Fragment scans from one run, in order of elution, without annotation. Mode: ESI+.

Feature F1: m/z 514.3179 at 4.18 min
199.1081	100
298.1758	88
171.1113	48
197.1320	47
296.1877	28
299.1797	27
171.1454	26
201.1199	18
379.2272	18
413.2746	18
127.0849	18
217.1485	17
169.1351	15
155.0795	14
172.1122	14
126.0618	13
280.1821	13
254.1454	12

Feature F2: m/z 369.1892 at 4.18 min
159.0912	100
354.1667	87
235.1199	78
110.0709	57
120.0809	48
166.0894	33
130.0635	25
129.1019	23
253.1194	22
312.1704	21
285.0070	20
170.0592	20
111.0739	18
132.0751	17
355.0941	16
186.0467	15
323.1295	15
333.0044	15

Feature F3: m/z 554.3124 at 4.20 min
245.1121	100
211.1432	61
183.1494	18
246.1146	10
310.2150	8
197.1290	8
212.1457	7
169.1313	5
344.1808	3

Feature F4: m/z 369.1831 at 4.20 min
354.1662	100
235.1236	71
110.0690	59
120.0799	53
166.0853	41
236.1232	31
229.1337	28
159.0876	24
281.1656	20
114.0630	18
115.9665	17
330.0869	17
102.0565	17
166.0618	15
299.0694	14
355.0670	14
355.1806	14
272.8844	13

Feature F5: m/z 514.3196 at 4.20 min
298.1749	100
199.1071	96
171.1508	39
197.1235	37
296.2133	34
171.1133	31
169.1270	27
199.1541	23
280.1691	21
397.2763	21
217.1473	20
129.1028	18
298.2091	18
201.1156	17
197.1628	15
200.1115	14
369.2579	14
468.9121	14

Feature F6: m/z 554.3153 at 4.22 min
245.1130	100
211.1427	53
183.1478	20
246.1149	11
212.1485	6
310.2145	6
169.1338	4
184.1507	4
197.1288	3

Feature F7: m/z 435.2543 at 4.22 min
428.2590	100
113.0597	47
270.1495	42
429.2588	30
396.2692	24
117.0729	24
242.1211	22
411.2283	22
280.1665	22
185.1623	20
231.0679	20
209.1054	20
268.1665	20
209.0835	19
217.1197	19
381.2546	19
116.0723	19
134.0433	18

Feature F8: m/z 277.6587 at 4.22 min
120.0807	100
211.1405	30
183.1515	25
129.1054	21
130.0525	18
102.0538	17
113.9693	13
193.9305	9
166.0881	8
169.1289	8
184.9880	8
198.1199	8
136.0461	8
96.0832	8
128.0701	8
188.9207	8
141.9572	7
245.1107	7

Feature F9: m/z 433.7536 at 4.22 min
428.2672	100
181.1004	84
199.1040	76
116.0692	65
231.0666	61
217.1180	56
189.0529	56
270.1522	54
401.4880	48
354.2090	46
227.1068	44
242.1194	43
381.2722	42
169.1334	39
175.1157	39
209.0968	35
200.1065	33
129.0965	33

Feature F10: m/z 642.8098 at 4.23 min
642.8176	100
586.2809	28
639.3162	17
272.1678	15
566.7362	15
608.2453	15
640.1743	15
586.8353	14
583.2652	14
212.0991	14
517.3265	14
540.2147	14
573.1741	13
555.9066	13
596.1402	12
639.1093	12
615.0325	11
535.7941	11

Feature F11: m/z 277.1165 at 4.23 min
120.0801	100
166.0846	89
211.1436	77
245.1142	30
231.1135	30
183.1504	23
148.0601	18
169.1319	18
102.0557	17
277.1203	16
227.0993	12
116.0712	12
197.1255	11
212.1434	11
233.1207	11
233.0909	11
226.1546	10
186.0986	9

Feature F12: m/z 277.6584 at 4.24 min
120.0801	100
183.1480	37
211.1466	30
166.0851	30
129.1001	24
245.1079	20
212.1473	17
121.0823	16
98.0582	15
131.0509	12
169.1327	10
130.0507	9
126.0562	7
99.9856	6
241.1446	6
264.2005	6
112.0956	6
232.1343	5

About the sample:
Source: Penicillium solitum
Mass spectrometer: compact
Preparation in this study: Cultures grown on Cheese Curd Agar, extracted with acetonitrile, analysed by LC-MS/MS on a Bruker compact instrument.
Method: LC-MS/MS, Bruker compact
Genotype: laeA knockout
Medium: Cheese Curd Agar
Extract: acetonitrile
Title: 20200304 WT laeA P.solitum extracts
